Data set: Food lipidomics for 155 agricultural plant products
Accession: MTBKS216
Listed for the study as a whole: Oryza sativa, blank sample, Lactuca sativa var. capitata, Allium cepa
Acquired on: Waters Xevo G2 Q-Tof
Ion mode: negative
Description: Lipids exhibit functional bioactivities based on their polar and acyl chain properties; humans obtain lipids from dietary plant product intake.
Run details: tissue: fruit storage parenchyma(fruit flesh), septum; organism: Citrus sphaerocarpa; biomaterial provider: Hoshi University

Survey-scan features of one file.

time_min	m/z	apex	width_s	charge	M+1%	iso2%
11.30	134.0341	1.3e2	1	-	-	-
11.30	148.0531	1.1e2	2	-	-	-
11.31	299.1984	4.6e2	2	-	-	-
11.31	159.9804	2.0e2	2	-	-	-
11.32	299.2027	5.4e2	3	-	-	-
11.32	100.9322	5.4e2	2	-	-	-
11.32	146.9645	3.8e2	1	-	-	-
11.32	734.4530	1.2e2	2	-	-	-
11.32	192.0262	1.4e2	3	-	-	-
11.32	139.0113	4.0e2	1	-	-	-
11.32	101.9362	2.0e2	1	-	-	-
11.33	121.0395	1.6e2	3	-	-	-
11.33	300.2066	1.2e2	2	-	-	-
11.33	144.8822	5.9e2	6	-	-	-
11.33	286.7543	1.3e2	3	-	-	-
11.33	110.0465	1.1e2	2	-	-	-
11.34	115.0030	2.0e2	4	-	-	-
11.35	112.9866	2.0e2	2	-	-	-
11.36	432.6277	1.1e2	2	-	-	-
11.36	144.8773	3.3e2	3	-	-	-
11.36	123.0551	2.9e2	4	-	-	-
11.36	133.0150	1.4e2	2	-	-	-
11.37	669.4576	2.2e2	3	1	51	-
11.37	219.8456	1.9e2	4	-	-	-
11.37	693.4580	1.3e2	3	-	-	-
11.37	182.8408	1.2e2	4	-	-	-
11.38	146.9669	3.9e2	3	-	-	-
11.38	297.9779	2.2e2	1	-	-	-
11.38	142.8815	3.2e2	2	-	-	-
11.38	187.9429	1.0e2	3	-	-	-
11.39	697.4814	2.7e2	2	-	-	-
11.39	177.8640	1.6e2	2	-	-	-
11.39	148.0480	1.0e2	4	-	-	-
11.40	288.7500	1.9e2	1	-	-	-
11.41	672.4683	2.9e2	4	-	-	-
11.41	300.2015	1.1e2	4	-	-	-
11.41	136.0494	1.8e2	2	-	-	-
11.41	107.0241	1.5e2	2	-	-	-
11.42	111.0087	3.0e2	4	-	-	-
11.42	136.0539	1.9e2	3	-	-	-
